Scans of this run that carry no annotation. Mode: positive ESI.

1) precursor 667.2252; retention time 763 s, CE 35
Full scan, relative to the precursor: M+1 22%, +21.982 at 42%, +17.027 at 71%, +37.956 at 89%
495.7244:100  649.5590:58  648.5848:58  487.1218:37  544.0564:21  325.0130:18  620.8038:15  653.9719:15  541.0153:15  343.1418:13  496.9196:13  567.3768:13  486.3532:12  504.2343:12  300.8516:12  463.2966:11  583.0103:11  617.8480:11  630.5875:11  586.0462:11  234.1957:10  367.1918:10  504.8450:10  325.7993:8  500.8907:8  442.4822:8  532.9734:7  450.7527:7

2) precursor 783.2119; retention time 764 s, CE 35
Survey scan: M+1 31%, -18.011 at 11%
526.2796:100  730.7570:65  252.1328:48  602.3268:37  532.7094:35  656.4608:31  764.2766:21  523.6029:17  585.1672:11

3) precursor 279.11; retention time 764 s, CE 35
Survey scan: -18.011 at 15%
261.0929:100  242.8639:88  219.0060:44  224.9514:38  165.0669:33  231.0286:30  207.0987:9  201.0293:8  183.1503:7  262.2900:5  237.2725:4  180.8572:4  250.9362:3  204.2588:3  111.9766:3  204.9113:2

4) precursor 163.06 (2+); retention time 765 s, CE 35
116.9254:100  144.9167:71  134.9345:68  102.9492:6  126.9835:5  96.9056:4  84.9876:2

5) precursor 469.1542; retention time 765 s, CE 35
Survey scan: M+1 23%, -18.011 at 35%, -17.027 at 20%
451.1548:100  450.4864:77  307.0724:67  403.0731:57  460.4788:51  324.9627:49  271.0415:37  417.2442:34  289.1901:27  395.2216:26  426.9471:23  409.0815:19  415.2281:18  452.3349:18  356.0156:18  379.4486:14  348.8613:13  433.3119:12  246.9900:12  380.2475:12  303.1302:6  432.0128:6

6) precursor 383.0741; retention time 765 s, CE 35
324.9891:100  367.1825:20  295.0326:15  288.8372:13  292.2486:10  349.0593:10  306.8805:6  366.4298:6  276.9532:6  222.9243:5  292.9283:4  336.8872:4  271.1061:3  367.9059:2

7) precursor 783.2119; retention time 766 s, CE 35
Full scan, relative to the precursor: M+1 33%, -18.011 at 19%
619.5399:100  324.9531:69  539.5379:50  621.3338:41  482.5299:41  542.3694:34  766.3853:30  729.7812:19  278.8549:19  764.4037:12  477.8540:12

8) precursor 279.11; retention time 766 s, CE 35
261.0746:100  243.0283:76  164.8535:58  224.9128:51  231.0530:41  218.9674:19  207.0268:9  183.0235:6  201.0405:6  249.1217:5  213.0450:5  162.8218:5  195.0659:4

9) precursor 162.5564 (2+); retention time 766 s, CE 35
116.8952:100  144.9062:80  134.8917:68  102.8860:7  126.8716:7  96.9211:5  114.9689:4  84.9602:3

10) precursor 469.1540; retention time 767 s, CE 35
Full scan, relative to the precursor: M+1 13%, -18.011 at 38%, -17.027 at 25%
451.1188:100  325.2462:94  460.2298:54  270.7742:51  288.9854:47  420.7076:39  415.6767:34  450.3738:31  228.9939:31  414.8723:26  459.4112:21  307.1661:21  197.0040:16  306.1180:16  432.8612:13  402.6519:11  407.3600:11  276.9318:10  382.2001:9  335.1027:9  359.9863:9  299.2735:8  426.9254:8  341.2189:8  338.1779:7  391.2977:7  211.0349:7  405.2313:7

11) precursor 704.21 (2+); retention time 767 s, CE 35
533.1065:100  532.2278:22  362.2164:19  541.3362:16  361.3476:5  686.2700:3  739.2219:2

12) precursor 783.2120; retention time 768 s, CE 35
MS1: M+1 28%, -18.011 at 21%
530.5068:100  376.0521:42  547.4136:15

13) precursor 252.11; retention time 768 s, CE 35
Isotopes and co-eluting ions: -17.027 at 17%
234.0101:100

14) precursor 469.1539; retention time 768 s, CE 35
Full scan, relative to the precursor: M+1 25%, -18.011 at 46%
325.0136:100  450.7087:66  451.3096:47  306.8703:43  288.9594:31  432.9794:26  379.2232:14  224.9517:12  414.8663:8  271.0192:6  361.1988:6  346.2796:6  427.4494:5  460.2218:5  384.7472:4  378.2013:4  278.8804:4  409.1038:4  162.9132:3  362.2675:3  439.3286:3

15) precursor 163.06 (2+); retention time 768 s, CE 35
116.9222:100  144.8642:72  134.8012:70  102.8156:7  126.9010:6  96.9496:4  114.9445:3  84.9371:3

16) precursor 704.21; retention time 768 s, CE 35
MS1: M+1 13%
533.0639:100  362.0746:25  541.5655:9  543.1835:3  686.5766:2  676.7545:2  542.2680:2

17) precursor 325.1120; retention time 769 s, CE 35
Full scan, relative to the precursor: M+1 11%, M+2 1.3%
288.8469:100  307.0355:28  271.0410:24  258.7430:20  162.9760:13  144.8913:8  240.8518:8  229.0968:7  252.9618:7  126.9592:6  135.0336:5  247.0897:5  216.8403:4  268.1847:4  269.2470:2  294.9783:2  198.9402:2

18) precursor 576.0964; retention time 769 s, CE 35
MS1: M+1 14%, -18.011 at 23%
486.1218:100  557.8770:78  456.1513:68  396.0533:58  413.7939:41  404.3065:27  294.1027:19  324.2133:18  540.2983:9  485.4952:8  468.3929:5  546.1713:5  516.0139:4  479.7052:3  522.4522:3  542.9599:3  492.3356:3  454.7250:3  536.3742:2  516.8596:2

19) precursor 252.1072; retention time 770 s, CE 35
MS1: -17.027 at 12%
234.0264:100

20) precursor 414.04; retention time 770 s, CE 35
323.9700:100  396.2234:31  293.9745:18  354.1423:11  405.2254:9  378.4530:7  397.2448:4  398.7426:3  372.1587:3  384.2893:3  310.1988:3  265.1653:3  260.1806:3  250.1042:3  333.0814:2  349.8958:2  368.3192:2

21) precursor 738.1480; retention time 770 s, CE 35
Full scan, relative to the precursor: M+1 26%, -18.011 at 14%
577.0422:100  516.9805:60  397.0925:52  456.9756:41  619.2043:34  721.2441:33  486.6597:32  648.9949:30  336.9386:30  679.9034:23  678.8940:22  633.0513:20  456.3253:20  558.9853:19  469.2339:16  529.0823:15  631.0853:13  288.7138:11  373.6526:11  568.2783:9  258.7115:8  620.2617:8  379.1032:6  693.6795:6  277.0511:5  640.7833:4  539.5820:4  405.4520:4

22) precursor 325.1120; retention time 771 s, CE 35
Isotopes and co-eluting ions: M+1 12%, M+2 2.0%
288.9373:100  271.0275:30  306.9552:25  258.7996:19  162.9029:19  288.2736:13  144.9438:11  253.0570:8  229.0522:8  241.0443:7  127.0145:6  246.9029:5  216.8256:5  135.0373:4  268.0990:3  199.0807:3  295.0884:2  222.9623:2

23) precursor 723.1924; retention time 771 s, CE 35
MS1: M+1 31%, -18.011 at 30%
634.1249:100  273.4303:38

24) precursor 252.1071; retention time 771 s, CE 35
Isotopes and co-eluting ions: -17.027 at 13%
234.0079:100

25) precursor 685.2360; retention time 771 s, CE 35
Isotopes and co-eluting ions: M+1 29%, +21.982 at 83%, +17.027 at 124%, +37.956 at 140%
505.2073:100  504.4407:64  523.4109:50  342.9590:41  667.3058:37

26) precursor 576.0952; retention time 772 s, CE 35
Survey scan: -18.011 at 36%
486.2004:100  396.0961:66  557.6127:62  558.4135:47  413.3853:37  414.2193:25  456.1952:20  324.1017:20  540.4075:17  521.9245:15  438.0959:13  516.2309:10  294.2010:10  405.3068:9  306.9874:9  559.0950:8  546.1956:8  450.6510:8  548.9944:7  564.5729:7  429.0655:7  539.7707:6  275.9645:6  377.7238:5  527.9695:4  539.0529:4  269.8636:4  522.8644:4

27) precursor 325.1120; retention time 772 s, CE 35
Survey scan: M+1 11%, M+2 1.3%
288.8792:100  271.0610:29  306.9749:27  258.7150:18  162.8817:16  144.9054:10  240.8962:8  228.9570:7  253.0653:6  127.0094:6  216.9414:4  135.0110:4  247.1624:3  268.1553:3  222.8926:3  269.2601:2  195.0371:2

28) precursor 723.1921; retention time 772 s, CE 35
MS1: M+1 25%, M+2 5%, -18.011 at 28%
381.2860:100  551.6149:92  380.6609:72  704.3657:67  705.3817:64  644.0682:50  662.1207:49  711.3689:47  561.7328:46  559.9505:30  679.5781:28  397.9695:28  541.2574:27  687.5462:26  350.8162:25  625.1087:25  601.1155:25  378.9343:24  575.7060:23  533.0683:22  463.9039:21  586.6262:20  524.8564:19  421.9332:17  631.8611:16  685.9231:14  469.7696:14  226.8737:14

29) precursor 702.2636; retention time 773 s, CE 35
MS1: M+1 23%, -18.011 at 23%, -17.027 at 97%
689.9526:100  539.0829:92  530.9457:55  348.0966:38  674.2421:30  410.8401:30  641.9540:27  397.2364:22  522.1402:19  377.8582:16  434.1837:12  575.0268:7  540.3806:7  594.2280:6

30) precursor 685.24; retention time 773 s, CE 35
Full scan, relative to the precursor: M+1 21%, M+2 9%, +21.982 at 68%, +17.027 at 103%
514.1143:100  342.4387:31  228.2472:22  666.4310:12

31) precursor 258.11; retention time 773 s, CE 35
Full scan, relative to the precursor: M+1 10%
240.0894:100  184.0945:31  172.0809:18  228.0701:18  104.0771:16  230.1522:10  170.0042:9  212.2117:6  222.1212:5  194.1609:5  198.1134:4  113.9839:3  132.0286:3  166.0238:2

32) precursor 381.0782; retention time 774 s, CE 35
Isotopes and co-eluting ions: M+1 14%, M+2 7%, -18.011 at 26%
363.2735:100  201.0376:82  218.9324:82  290.2243:78  291.1953:43  362.1215:40  231.0437:28  293.2346:17  255.2491:17  237.0228:14  311.8073:13  345.0722:12  175.0582:11  348.6895:8  264.8517:7  331.8959:6  163.0152:5  334.0544:5  297.1348:5

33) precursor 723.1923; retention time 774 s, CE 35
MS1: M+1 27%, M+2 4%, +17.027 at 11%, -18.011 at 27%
381.1142:100  550.9288:13  679.6422:13  576.7729:11  289.3044:9  439.1295:9  632.1281:9  534.0880:7  662.6189:6  684.8732:5  495.9577:3

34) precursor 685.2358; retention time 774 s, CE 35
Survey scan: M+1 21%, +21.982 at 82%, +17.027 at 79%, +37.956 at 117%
666.5980:100  513.2354:58  504.8758:48  613.0392:31  576.7783:28  595.7294:26  667.2413:23  639.2941:21  430.2013:18  197.1212:18  487.2170:17  551.6233:16  522.4688:15  342.7373:15  484.2307:14  434.4117:10  463.2110:8  625.4271:6

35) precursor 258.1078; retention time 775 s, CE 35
240.1004:100  184.0308:43  172.0487:21  228.1748:16  103.9901:11  230.0883:10  222.0907:7  170.0450:6  212.1725:6  198.1155:4  194.1063:4  132.0962:3  114.0251:3  182.0220:3  168.0250:2

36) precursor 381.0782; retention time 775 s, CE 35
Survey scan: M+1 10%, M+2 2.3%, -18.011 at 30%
201.0015:100  363.2220:97  218.9904:78  291.2854:28  362.2638:24  366.9439:24  345.3816:11  235.9479:7  285.1175:6  233.8870:5  288.9724:5  317.2736:3  340.0002:3  271.0081:3  273.1241:3  279.8581:2  283.8566:2  144.8851:2  260.0927:2

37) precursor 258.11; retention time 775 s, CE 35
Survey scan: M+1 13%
240.1002:100  184.0007:53  172.1074:24  228.0797:16  170.0772:13  103.9467:12  230.1006:11  212.0851:8  222.1161:7  194.0611:5  198.1364:4  132.0636:4  113.9085:4  196.0289:3  166.0245:3  168.0521:3  126.0334:2  182.1676:2  115.9213:2

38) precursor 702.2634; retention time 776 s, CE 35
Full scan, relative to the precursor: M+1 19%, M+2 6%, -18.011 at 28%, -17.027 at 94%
540.0602:100  684.2044:66  450.2617:52  521.8011:42  479.0763:39  530.8871:34  560.0325:33  663.3008:27  599.3362:25  419.4797:23  479.7545:15  378.1321:15  504.3030:14  486.4774:12  396.3481:11  555.9905:11  468.3834:10  318.1597:10  466.0262:9  616.9112:9  510.1737:8  326.1920:8  539.4503:8  593.8712:8  438.2125:5  464.1398:4  210.1135:4

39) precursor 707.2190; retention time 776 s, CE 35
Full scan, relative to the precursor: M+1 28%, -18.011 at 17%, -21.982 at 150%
365.2603:100  544.0834:20  535.9343:12  545.2766:10  609.5899:6  527.2208:5  541.3000:4  671.5286:3  574.1959:3  533.1589:3  382.3039:2  647.0967:2  364.0145:2

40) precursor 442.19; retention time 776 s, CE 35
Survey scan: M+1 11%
424.2171:100  262.0822:5  280.1261:2

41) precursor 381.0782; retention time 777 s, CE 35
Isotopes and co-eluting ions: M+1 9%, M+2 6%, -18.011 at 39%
290.7527:100  218.9673:45  363.1550:31  362.1802:16  200.9284:10  320.1650:4  321.3195:3  303.1705:3  353.3372:2  260.8285:2

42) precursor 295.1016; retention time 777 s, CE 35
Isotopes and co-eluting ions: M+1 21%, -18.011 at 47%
277.1560:100  258.9869:79  234.8597:41  216.9087:23  133.0963:19  265.3247:19  183.0263:18  217.9131:14  174.8929:11  249.2483:10  253.1933:9  207.2241:8  205.1209:7  185.9778:5  267.2136:5  246.8284:4  236.9299:4  241.2002:3  169.0076:3  251.9473:3

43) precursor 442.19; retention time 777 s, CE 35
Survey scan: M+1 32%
424.2280:100  262.1380:6

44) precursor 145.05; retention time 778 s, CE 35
126.9112:100  98.9256:15

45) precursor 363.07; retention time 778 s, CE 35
281.1369:100  272.1395:57  273.1155:27  281.9085:23  345.1313:13  344.0957:8  353.1885:8  326.9209:7  326.1710:5  354.2006:4  191.1909:3  264.1880:2

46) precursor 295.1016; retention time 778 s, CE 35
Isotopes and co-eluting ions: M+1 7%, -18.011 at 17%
277.0322:100  258.9258:51  217.0404:43  234.9201:42  163.0005:17  249.0440:12  156.9189:7  252.9754:7  231.1142:6  182.8057:6  225.1749:6  223.1641:5  198.8527:5  145.0150:5  265.0551:5  133.0309:5  250.7909:4  219.1679:4  229.1886:4  191.1676:3  174.1712:3  213.2040:3

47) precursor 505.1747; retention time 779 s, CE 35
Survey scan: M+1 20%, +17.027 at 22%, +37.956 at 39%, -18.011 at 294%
413.9307:100  338.8520:14  487.3972:13  343.0818:11  398.9789:11  486.7097:9  496.1727:8  497.3261:7  325.2378:7  308.8383:5  493.4022:5  376.2607:4  488.3409:4  368.9593:3  341.9906:3  242.2285:3  439.2463:2

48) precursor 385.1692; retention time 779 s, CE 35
325.0760:100  367.1162:41  306.8712:8  289.1685:8  349.0999:7  258.7410:6  204.7921:5  276.9594:5  294.9780:5  223.0219:4  270.8408:3  319.1286:3  332.1427:3  241.0785:3  350.2136:2  177.1648:2  264.8870:2  367.9225:2

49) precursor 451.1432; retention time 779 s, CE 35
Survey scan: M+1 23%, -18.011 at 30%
288.9664:100  271.0658:66  433.2603:58  241.1079:48  162.9882:25  415.0481:23  432.4864:23  253.0567:21  385.0217:13  213.0450:12  144.9147:12  391.1391:11  307.1201:11  225.0661:9  373.0788:9  242.9225:7  367.1721:7  331.0424:7  397.2750:7  223.1223:5  378.9998:5  173.0469:5  259.0531:5  229.0685:5  369.1723:4  349.2735:4  188.9491:4  202.9114:4

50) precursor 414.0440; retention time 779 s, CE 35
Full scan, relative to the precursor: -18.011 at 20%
396.2707:100  405.4069:68  323.9270:35  366.3328:29  302.2815:22  293.2734:20  354.3969:16  401.6653:13  252.9930:12  209.2141:10  295.2051:9  340.1525:9  377.4422:8  376.1765:8  309.1515:7  386.1399:6  294.1320:5  220.2815:4  279.1466:4  206.1058:4  243.2289:3  277.0380:3

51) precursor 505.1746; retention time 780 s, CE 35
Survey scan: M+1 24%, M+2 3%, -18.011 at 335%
487.2794:100  492.9286:89  460.4042:69  399.0576:34  414.2082:33  445.2953:27  262.1788:25  201.0312:25  377.2934:25  373.0755:24  427.2082:23  218.7665:22  469.3001:22  411.4875:17  343.1162:16  338.9282:15  347.2370:15  451.3085:14  431.4020:12  213.1531:12  197.0445:9  468.3117:7  404.0587:5  413.0896:4

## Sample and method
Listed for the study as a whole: food metagenome, blank sample
Instrument: LTQ-FT (Thermo Fisher Scientific)
Run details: food: Lactic acid bacteria beverages; organism: food metagenome
Data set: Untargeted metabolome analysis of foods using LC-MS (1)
